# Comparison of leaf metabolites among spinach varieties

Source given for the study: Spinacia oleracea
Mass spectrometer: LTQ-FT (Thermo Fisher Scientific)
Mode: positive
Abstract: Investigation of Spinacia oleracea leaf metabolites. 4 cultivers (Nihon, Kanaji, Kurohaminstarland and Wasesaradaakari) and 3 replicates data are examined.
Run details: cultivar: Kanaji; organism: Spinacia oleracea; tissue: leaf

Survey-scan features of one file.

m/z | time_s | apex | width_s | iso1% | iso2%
188.019 | 3118 | 1.1e4 | 24 | - | -
303.642 | 3118 | 4.3e3 | 9 | - | -
612.208 | 3120 | 7.8e3 | 28 | - | -
699.596 | 3120 | 7.2e3 | 66 | - | -
810.882 | 3120 | 6.8e3 | 45 | - | -
700.536 | 3124 | 1.3e4 | 20 | - | -
984.354 | 3124 | 8.5e3 | 9 | - | -
1114.729 | 3125 | 6.4e3 | 21 | - | -
1105.668 | 3127 | 1.2e4 | 63 | 68 | -
780.526 | 3127 | 7.2e3 | 16 | - | -
618.432 | 3127 | 5.7e3 | 15 | - | -
811.383 | 3127 | 2.7e3 | 13 | - | -
619.436 | 3129 | 1.5e4 | 15 | - | -
1124.717 | 3129 | 6.7e3 | 28 | - | -
1139.591 | 3129 | 3.5e3 | 29 | - | -
376.030 | 3131 | 2.8e4 | 64 | - | -
617.420 | 3131 | 2.0e4 | 36 | 40 | -
188.019 | 3131 | 1.3e4 | 25 | - | -
304.641 | 3131 | 1.1e4 | 76 | - | -
1124.617 | 3131 | 9.8e3 | 54 | - | -
189.018 | 3131 | 9.4e3 | 18 | - | -
570.325 | 3131 | 6.9e3 | 30 | - | -
304.637 | 3131 | 5.2e3 | 49 | - | -
585.452 | 3131 | 4.4e3 | 22 | - | -
378.029 | 3133 | 1.9e4 | 35 | - | -
419.295 | 3133 | 1.7e4 | 11 | - | -
599.410 | 3133 | 1.6e4 | 35 | - | -
584.417 | 3133 | 6.7e3 | 16 | - | -
609.240 | 3133 | 3.6e3 | 14 | - | -
583.415 | 3134 | 2.2e4 | 18 | 52 | -
607.264 | 3134 | 1.9e4 | 22 | 46 | -
718.598 | 3134 | 1.6e4 | 29 | - | -
783.467 | 3134 | 1.2e4 | 13 | 44 | -
799.441 | 3134 | 9.5e3 | 11 | - | -
620.439 | 3134 | 7.5e3 | 7 | - | -
888.575 | 3134 | 5.8e3 | 11 | - | -
601.425 | 3136 | 1.9e4 | 18 | 57 | -
585.431 | 3136 | 1.3e4 | 22 | - | -
778.511 | 3136 | 1.2e4 | 15 | - | -
553.261 | 3136 | 1.1e4 | 73 | - | -
1103.703 | 3136 | 4.7e3 | 13 | - | -
379.038 | 3138 | 4.5e4 | 39 | - | -
610.268 | 3138 | 6.9e3 | 77 | - | -
304.646 | 3138 | 3.2e3 | 17 | - | -
394.334 | 3140 | 7.2e3 | 29 | - | -
379.031 | 3140 | 3.1e3 | 30 | - | -
683.576 | 3142 | 1.4e4 | 135 | - | -
304.644 | 3142 | 4.7e3 | 48 | - | -
810.936 | 3145 | 4.3e3 | 29 | - | -
188.021 | 3145 | 3.7e3 | 21 | - | -
607.255 | 3147 | 3.3e4 | 11 | 49 | -
609.264 | 3147 | 2.2e4 | 38 | - | -
784.602 | 3147 | 6.3e3 | 19 | - | -
1103.703 | 3149 | 7.1e3 | 24 | - | -
1215.783 | 3149 | 6.6e3 | 20 | - | -
377.036 | 3149 | 4.2e3 | 29 | - | -
117.590 | 3149 | 4.0e3 | 16 | - | -
984.854 | 3151 | 6.2e3 | 41 | - | -
769.487 | 3151 | 4.9e3 | 18 | - | -
1122.645 | 3155 | 8.2e3 | 46 | - | -
403.312 | 3155 | 8.0e3 | 29 | - | -
1114.730 | 3155 | 6.5e3 | 16 | - | -
785.608 | 3155 | 3.6e3 | 18 | - | -
188.019 | 3157 | 1.0e4 | 43 | - | -
608.267 | 3157 | 6.8e3 | 31 | - | -
692.582 | 3157 | 5.4e3 | 37 | - | -
683.075 | 3159 | 1.1e4 | 65 | - | -
189.018 | 3159 | 7.6e3 | 27 | - | -
1123.743 | 3159 | 4.4e3 | 77 | - | -
236.177 | 3159 | 2.6e3 | 16 | - | -
612.289 | 3163 | 4.8e3 | 12 | - | -
1286.169 | 3165 | 1.4e4 | 80 | - | -
402.811 | 3165 | 9.0e3 | 39 | - | -
553.596 | 3165 | 7.4e3 | 41 | - | -
1124.718 | 3165 | 6.3e3 | 33 | - | -
610.211 | 3165 | 4.7e3 | 58 | - | -
304.646 | 3167 | 5.3e3 | 10 | - | -
379.029 | 3167 | 3.4e3 | 14 | - | -
469.354 | 3169 | 1.3e4 | 149 | - | -
1084.688 | 3169 | 7.1e3 | 34 | - | -
666.617 | 3169 | 3.6e3 | 18 | - | -
470.357 | 3174 | 7.8e3 | 35 | - | -
236.180 | 3174 | 6.3e3 | 33 | - | -
377.037 | 3174 | 6.3e3 | 14 | - | -
380.040 | 3174 | 3.7e3 | 32 | - | -
280.248 | 3176 | 6.6e3 | 38 | - | -
1218.776 | 3176 | 5.7e3 | 30 | - | -
983.853 | 3176 | 4.2e3 | 13 | - | -
378.020 | 3178 | 4.2e3 | 24 | - | -
189.019 | 3179 | 4.8e3 | 23 | - | -
378.046 | 3181 | 4.3e3 | 59 | - | -
379.038 | 3183 | 3.4e4 | 15 | 15 | -
304.637 | 3183 | 5.0e3 | 19 | - | -
570.325 | 3183 | 3.9e3 | 10 | - | -
117.590 | 3183 | 3.6e3 | 23 | - | -
304.645 | 3183 | 3.3e3 | 16 | - | -
811.921 | 3185 | 5.2e3 | 9 | - | -
607.274 | 3186 | 8.3e3 | 18 | - | -
982.646 | 3186 | 6.7e3 | 14 | - | -
1101.722 | 3186 | 5.9e3 | 25 | - | -
117.590 | 3186 | 3.9e3 | 13 | - | -
639.402 | 3188 | 1.9e4 | 27 | - | -
655.376 | 3190 | 1.3e4 | 27 | 43 | -
308.711 | 3190 | 7.4e3 | 14 | - | -
379.038 | 3192 | 2.8e4 | 11 | - | -
1225.695 | 3193 | 1.4e4 | 23 | 78 | -
766.513 | 3193 | 8.5e3 | 23 | - | -
189.018 | 3193 | 6.0e3 | 38 | - | -
235.174 | 3193 | 3.0e3 | 11 | - | -
266.227 | 3193 | 1.9e3 | 18 | - | -
299.705 | 3195 | 1.9e4 | 18 | 49 | -
617.401 | 3195 | 1.3e4 | 20 | 44 | -
299.707 | 3195 | 9.0e3 | 20 | 29 | -
836.590 | 3195 | 7.3e3 | 20 | - | -
299.710 | 3195 | 7.0e3 | 14 | 37 | -
716.029 | 3195 | 6.6e3 | 20 | - | -
639.416 | 3195 | 2.9e3 | 18 | - | -
587.467 | 3197 | 2.1e4 | 20 | 40 | -
749.521 | 3197 | 1.5e4 | 20 | 44 | -
266.232 | 3197 | 1.1e4 | 14 | - | -
599.439 | 3197 | 6.3e3 | 14 | - | -
780.563 | 3199 | 3.8e4 | 25 | 55 | -
299.701 | 3199 | 8.4e3 | 18 | 48 | -
768.996 | 3199 | 5.4e3 | 13 | - | -
1357.797 | 3201 | 8.5e3 | 20 | 76 | -
394.337 | 3201 | 7.6e3 | 37 | - | -
771.503 | 3202 | 2.4e4 | 29 | 48 | -
787.477 | 3202 | 2.1e4 | 30 | 54 | -
394.237 | 3202 | 1.0e4 | 18 | - | -
188.020 | 3202 | 8.5e3 | 11 | - | -
784.605 | 3202 | 3.0e3 | 15 | - | -
235.182 | 3204 | 2.4e4 | 7 | - | -
235.165 | 3204 | 9.5e3 | 9 | - | -
719.603 | 3206 | 6.1e3 | 27 | - | -
1218.778 | 3208 | 5.1e3 | 18 | - | -
784.570 | 3208 | 4.6e3 | 30 | - | -
377.033 | 3210 | 4.3e3 | 70 | - | -
236.186 | 3210 | 3.7e3 | 14 | - | -
553.596 | 3212 | 9.4e3 | 14 | - | -
435.289 | 3213 | 1.2e4 | 18 | 29 | -
633.415 | 3213 | 9.6e3 | 32 | - | -
608.268 | 3213 | 5.2e3 | 29 | - | -
299.710 | 3213 | 4.8e3 | 23 | - | -
565.404 | 3215 | 2.4e4 | 18 | 56 | -
600.422 | 3215 | 1.7e4 | 25 | - | -
649.410 | 3215 | 6.7e3 | 16 | - | -
189.018 | 3217 | 6.1e3 | 25 | - | -
470.357 | 3217 | 5.3e3 | 13 | - | -
1201.769 | 3219 | 7.2e3 | 24 | - | -
810.902 | 3219 | 6.8e3 | 44 | - | -
1122.647 | 3219 | 5.7e3 | 9 | - | -
584.427 | 3219 | 2.5e3 | 12 | - | -
600.397 | 3220 | 1.2e4 | 13 | - | -
249.181 | 3220 | 1.1e4 | 68 | - | -
811.920 | 3220 | 7.4e3 | 33 | - | -
1124.717 | 3220 | 5.2e3 | 21 | - | -
610.268 | 3220 | 4.5e3 | 64 | - | -
583.399 | 3220 | 3.2e3 | 27 | - | -
599.439 | 3222 | 4.0e3 | 16 | - | -
376.023 | 3222 | 3.1e3 | 26 | - | -
235.177 | 3224 | 1.9e4 | 31 | 23 | -
1124.617 | 3224 | 8.3e3 | 43 | - | -
640.405 | 3224 | 7.8e3 | 9 | - | -
740.524 | 3224 | 5.6e3 | 9 | - | -
380.022 | 3224 | 4.6e3 | 59 | - | -
376.030 | 3226 | 1.8e4 | 64 | - | -
764.531 | 3226 | 4.0e3 | 28 | - | -
610.211 | 3226 | 3.3e3 | 31 | - | -
266.233 | 3228 | 1.3e4 | 45 | - | -
235.165 | 3228 | 9.5e3 | 7 | - | -
189.018 | 3228 | 6.6e3 | 23 | - | -
801.456 | 3228 | 5.9e3 | 14 | - | -
699.596 | 3228 | 5.7e3 | 19 | - | -
810.880 | 3228 | 5.0e3 | 31 | - | -
609.263 | 3229 | 1.6e4 | 68 | - | -
810.401 | 3229 | 7.5e3 | 13 | - | -
479.410 | 3229 | 5.7e3 | 8 | - | -
653.572 | 3231 | 7.1e3 | 57 | - | -
188.020 | 3231 | 6.6e3 | 14 | - | -
610.304 | 3231 | 2.8e3 | 31 | - | -
1287.172 | 3233 | 1.1e4 | 30 | - | -
780.527 | 3233 | 7.3e3 | 27 | - | -
394.342 | 3233 | 6.5e3 | 16 | - | -
380.041 | 3235 | 4.1e3 | 50 | - | -
553.596 | 3237 | 6.7e3 | 16 | - | -
811.917 | 3237 | 6.4e3 | 14 | - | -
589.245 | 3239 | 3.3e3 | 22 | - | -
813.456 | 3239 | 2.3e3 | 24 | - | -
189.019 | 3239 | 2.2e3 | 18 | - | -
813.493 | 3241 | 3.9e4 | 14 | 41 | -
379.038 | 3241 | 3.5e4 | 46 | - | -
797.519 | 3241 | 2.9e4 | 26 | 63 | -
188.019 | 3241 | 1.0e4 | 18 | - | -
728.535 | 3241 | 1.0e4 | 14 | 106 | -
719.602 | 3241 | 6.5e3 | 28 | - | -
394.353 | 3241 | 3.9e3 | 12 | - | -
1123.742 | 3241 | 3.8e3 | 22 | - | -
304.637 | 3241 | 3.0e3 | 14 | - | -
798.485 | 3241 | 2.0e3 | 18 | - | -
235.182 | 3243 | 2.3e4 | 12 | - | -
189.018 | 3243 | 6.7e3 | 35 | - | -
1198.185 | 3243 | 6.4e3 | 16 | 98 | -
859.489 | 3243 | 5.9e3 | 14 | - | -
792.547 | 3245 | 1.7e4 | 35 | - | -
396.283 | 3245 | 4.3e3 | 16 | - | -
1385.817 | 3247 | 7.6e3 | 33 | - | -
793.532 | 3247 | 7.3e3 | 45 | - | -
394.360 | 3247 | 4.6e3 | 18 | - | -
377.042 | 3249 | 3.7e4 | 14 | - | -
1200.767 | 3249 | 8.7e3 | 58 | - | -
117.590 | 3249 | 3.1e3 | 29 | - | -
613.515 | 3249 | 2.1e3 | 18 | - | -
407.245 | 3251 | 2.8e4 | 27 | - | -
795.012 | 3251 | 2.3e4 | 31 | - | -
477.394 | 3251 | 4.0e3 | 8 | - | -
306.743 | 3251 | 3.8e3 | 25 | - | -
862.570 | 3251 | 2.4e3 | 31 | - | -
1152.566 | 3253 | 1.1e4 | 33 | - | -
613.465 | 3253 | 9.3e3 | 33 | 36 | -
1151.573 | 3253 | 9.0e3 | 29 | - | -
821.599 | 3253 | 8.4e3 | 31 | - | -
792.595 | 3253 | 4.4e3 | 47 | - | -
1123.716 | 3253 | 3.3e3 | 12 | - | -
396.275 | 3253 | 2.3e3 | 16 | - | -
583.415 | 3255 | 2.8e4 | 16 | 51 | -
776.540 | 3255 | 2.2e4 | 33 | 27 | -
892.617 | 3255 | 1.2e4 | 22 | 60 | -
585.452 | 3255 | 8.3e3 | 35 | - | -
860.609 | 3255 | 7.1e3 | 20 | - | -
1009.712 | 3255 | 6.9e3 | 27 | 71 | -
602.429 | 3255 | 5.0e3 | 12 | - | -
862.522 | 3255 | 3.8e3 | 12 | - | -
786.522 | 3255 | 3.1e3 | 12 | - | -
862.606 | 3257 | 3.5e4 | 27 | 54 | -
565.405 | 3257 | 1.3e4 | 16 | 40 | -
876.622 | 3257 | 1.3e4 | 31 | 57 | -
834.576 | 3257 | 6.6e3 | 21 | - | -
595.473 | 3257 | 5.3e3 | 14 | - | -
474.256 | 3257 | 5.2e3 | 33 | - | -
1114.730 | 3257 | 5.2e3 | 12 | - | -
861.522 | 3257 | 4.5e3 | 12 | 110 | -
806.614 | 3257 | 2.3e3 | 22 | - | -
306.745 | 3257 | 2.1e3 | 14 | - | -
1150.569 | 3259 | 1.1e4 | 39 | - | -
1214.782 | 3259 | 8.4e3 | 60 | 86 | -
699.596 | 3259 | 7.5e3 | 23 | - | -
1153.570 | 3259 | 6.6e3 | 29 | 79 | -
1084.691 | 3259 | 6.1e3 | 36 | - | -
1249.288 | 3259 | 5.0e3 | 21 | - | -
1218.779 | 3259 | 4.4e3 | 21 | - | -
775.537 | 3261 | 4.6e4 | 33 | - | -
794.510 | 3261 | 2.2e4 | 33 | 57 | -
820.595 | 3261 | 1.5e4 | 33 | - | -
859.606 | 3261 | 1.3e4 | 22 | - | -
1182.278 | 3261 | 1.3e4 | 31 | 90 | -
1132.740 | 3261 | 1.2e4 | 39 | - | -
613.503 | 3261 | 5.7e3 | 20 | 48 | -
335.258 | 3261 | 5.1e3 | 14 | - | -
407.746 | 3264 | 2.1e4 | 35 | - | -
1383.811 | 3264 | 1.9e4 | 37 | 89 | -
845.590 | 3264 | 1.5e4 | 33 | 64 | -
654.510 | 3264 | 9.9e3 | 29 | - | -
833.590 | 3266 | 5.6e3 | 14 | - | -
407.245 | 3268 | 2.0e4 | 12 | - | -
792.528 | 3268 | 1.6e4 | 47 | - | -
1181.776 | 3268 | 9.6e3 | 31 | - | -
1133.743 | 3268 | 9.6e3 | 37 | 46 | -
1198.182 | 3268 | 5.7e3 | 19 | - | -
793.549 | 3268 | 5.0e3 | 19 | - | -
419.770 | 3268 | 4.3e3 | 21 | - | -
807.549 | 3268 | 2.6e3 | 19 | - | -
236.184 | 3272 | 3.8e4 | 14 | - | -
249.181 | 3272 | 6.8e3 | 19 | - | -
795.573 | 3274 | 3.6e3 | 33 | - | -
1120.731 | 3276 | 5.6e3 | 67 | - | -
813.492 | 3278 | 2.8e4 | 29 | - | -
235.182 | 3278 | 2.4e4 | 13 | - | -
926.585 | 3278 | 1.5e4 | 25 | 68 | -
940.601 | 3278 | 5.4e3 | 11 | - | -
1124.717 | 3278 | 4.2e3 | 15 | - | -
117.590 | 3278 | 3.8e3 | 15 | - | -
1106.672 | 3280 | 7.9e3 | 46 | - | -
1124.617 | 3280 | 7.2e3 | 36 | - | -
608.268 | 3280 | 5.7e3 | 33 | - | -
236.179 | 3280 | 4.4e3 | 57 | - | -
807.544 | 3280 | 3.9e3 | 46 | - | -
797.484 | 3280 | 3.1e3 | 11 | - | -
304.637 | 3282 | 4.4e3 | 17 | - | -
266.232 | 3285 | 9.1e3 | 29 | - | -
683.576 | 3285 | 7.4e3 | 21 | - | -
376.032 | 3287 | 2.5e4 | 34 | - | -
188.019 | 3287 | 9.6e3 | 15 | - | -
811.497 | 3287 | 7.2e3 | 17 | - | -
1139.653 | 3289 | 2.8e4 | 38 | 72 | -
1123.614 | 3289 | 1.2e4 | 36 | - | -
784.551 | 3289 | 5.4e3 | 31 | 69 | -
813.453 | 3289 | 4.2e3 | 25 | - | -
750.522 | 3291 | 1.6e4 | 21 | - | -
694.496 | 3291 | 1.4e4 | 23 | - | -
1038.486 | 3291 | 1.1e4 | 23 | 53 | -
1286.170 | 3291 | 1.0e4 | 30 | 124 | -
1041.487 | 3291 | 7.9e3 | 17 | - | -
806.542 | 3291 | 7.3e3 | 60 | - | -
708.512 | 3291 | 6.8e3 | 15 | - | -
721.508 | 3291 | 6.3e3 | 19 | - | -
1271.728 | 3293 | 9.5e3 | 29 | 109 | -
1126.688 | 3293 | 8.6e3 | 36 | - | -
249.181 | 3293 | 7.6e3 | 21 | - | -
402.811 | 3293 | 6.9e3 | 8 | - | -
1121.642 | 3293 | 6.5e3 | 25 | - | -
117.590 | 3293 | 3.8e3 | 27 | - | -
683.075 | 3297 | 7.4e3 | 23 | - | -
764.539 | 3297 | 6.3e3 | 10 | - | -
609.240 | 3297 | 3.0e3 | 20 | - | -
1495.686 | 3301 | 8.0e3 | 130 | - | -
570.827 | 3304 | 2.3e4 | 18 | - | -
379.033 | 3304 | 3.9e3 | 18 | - | -
541.282 | 3305 | 4.4e4 | 20 | - | -
553.596 | 3305 | 3.2e4 | 23 | - | -
188.019 | 3305 | 1.4e4 | 18 | - | -
553.931 | 3305 | 1.3e4 | 17 | - | -
610.267 | 3305 | 1.2e4 | 16 | - | -
852.392 | 3305 | 1.2e4 | 9 | - | -
541.616 | 3305 | 1.1e4 | 22 | - | -
304.637 | 3305 | 7.1e3 | 14 | - | -
188.018 | 3305 | 6.9e3 | 35 | - | -
188.017 | 3305 | 6.3e3 | 48 | - | -
188.021 | 3305 | 5.7e3 | 27 | - | -
359.744 | 3309 | 6.4e3 | 25 | - | -
470.357 | 3309 | 5.6e3 | 38 | - | -
304.637 | 3311 | 7.0e3 | 15 | - | -
376.023 | 3311 | 6.9e3 | 26 | - | -
551.352 | 3311 | 6.8e3 | 21 | - | -
378.020 | 3311 | 6.0e3 | 15 | - | -
610.267 | 3313 | 1.1e4 | 19 | - | -
208.039 | 3313 | 5.2e3 | 20 | - | -
189.015 | 3313 | 3.7e3 | 38 | - | -
579.270 | 3315 | 4.6e3 | 10 | - | -
189.018 | 3317 | 1.2e4 | 35 | - | -
405.209 | 3317 | 5.1e3 | 17 | - | -
984.314 | 3321 | 4.4e3 | 9 | - | -
308.001 | 3326 | 2.4e4 | 15 | - | -
378.020 | 3326 | 4.7e3 | 18 | - | -
611.268 | 3328 | 3.7e3 | 37 | - | -
235.188 | 3328 | 2.7e3 | 23 | - | -
309.996 | 3330 | 1.5e4 | 8 | - | -
359.752 | 3330 | 8.0e3 | 23 | - | -
1361.266 | 3330 | 6.1e3 | 21 | - | -
405.209 | 3332 | 7.3e3 | 18 | - | -
117.590 | 3332 | 4.6e3 | 13 | - | -
811.454 | 3332 | 3.9e3 | 35 | - | -
378.027 | 3334 | 3.3e4 | 85 | 12 | -
309.998 | 3334 | 2.5e4 | 22 | - | -
810.433 | 3334 | 2.3e4 | 44 | - | -
189.018 | 3334 | 1.3e4 | 22 | - | -
540.620 | 3334 | 1.0e4 | 17 | - | -
810.951 | 3334 | 8.4e3 | 13 | - | -
609.242 | 3334 | 8.2e3 | 32 | - | -
377.046 | 3334 | 7.5e3 | 9 | - | -
189.016 | 3334 | 5.7e3 | 20 | - | -
1219.564 | 3334 | 5.2e3 | 33 | - | -
810.399 | 3336 | 3.9e4 | 46 | - | -
608.268 | 3336 | 4.2e3 | 14 | - | -
188.019 | 3343 | 1.3e4 | 31 | - | -
551.853 | 3343 | 6.4e3 | 14 | - | -
378.020 | 3343 | 4.6e3 | 11 | - | -
1116.057 | 3343 | 4.0e3 | 22 | - | -
610.268 | 3345 | 1.2e4 | 47 | - | -
304.637 | 3345 | 9.3e3 | 26 | - | -
1253.534 | 3345 | 4.0e3 | 22 | - | -
540.628 | 3345 | 3.4e3 | 20 | - | -
235.182 | 3346 | 2.3e4 | 7 | - | -
547.934 | 3346 | 8.4e3 | 29 | - | -
394.339 | 3346 | 4.7e3 | 14 | - | -
117.591 | 3346 | 3.8e3 | 14 | - | -
612.208 | 3348 | 5.8e3 | 44 | - | -
405.460 | 3350 | 7.0e3 | 36 | - | -
380.042 | 3350 | 6.5e3 | 20 | - | -
562.837 | 3350 | 6.3e3 | 7 | - | -
359.744 | 3350 | 5.3e3 | 24 | - | -
812.915 | 3350 | 4.3e3 | 24 | - | -
382.029 | 3352 | 1.8e4 | 103 | - | -
612.289 | 3352 | 8.1e3 | 43 | - | -
304.637 | 3352 | 7.6e3 | 29 | - | -
755.063 | 3352 | 7.1e3 | 55 | - | -
641.270 | 3354 | 4.6e3 | 15 | - | -
539.612 | 3356 | 7.0e3 | 15 | - | -
539.633 | 3356 | 5.2e3 | 11 | - | -
236.184 | 3357 | 4.6e4 | 15 | - | -
405.209 | 3357 | 8.9e3 | 38 | - | -
377.047 | 3357 | 7.5e3 | 18 | - | -
1361.265 | 3357 | 6.8e3 | 45 | - | -
405.452 | 3357 | 5.2e3 | 40 | - | -
1185.649 | 3357 | 3.5e3 | 15 | - | -
405.216 | 3357 | 2.8e3 | 24 | - | -
541.617 | 3359 | 8.4e3 | 22 | - | -
379.033 | 3359 | 4.1e3 | 67 | - | -
188.020 | 3361 | 1.0e4 | 29 | - | -
830.392 | 3361 | 4.6e3 | 15 | - | -
548.270 | 3363 | 9.1e3 | 16 | - | -
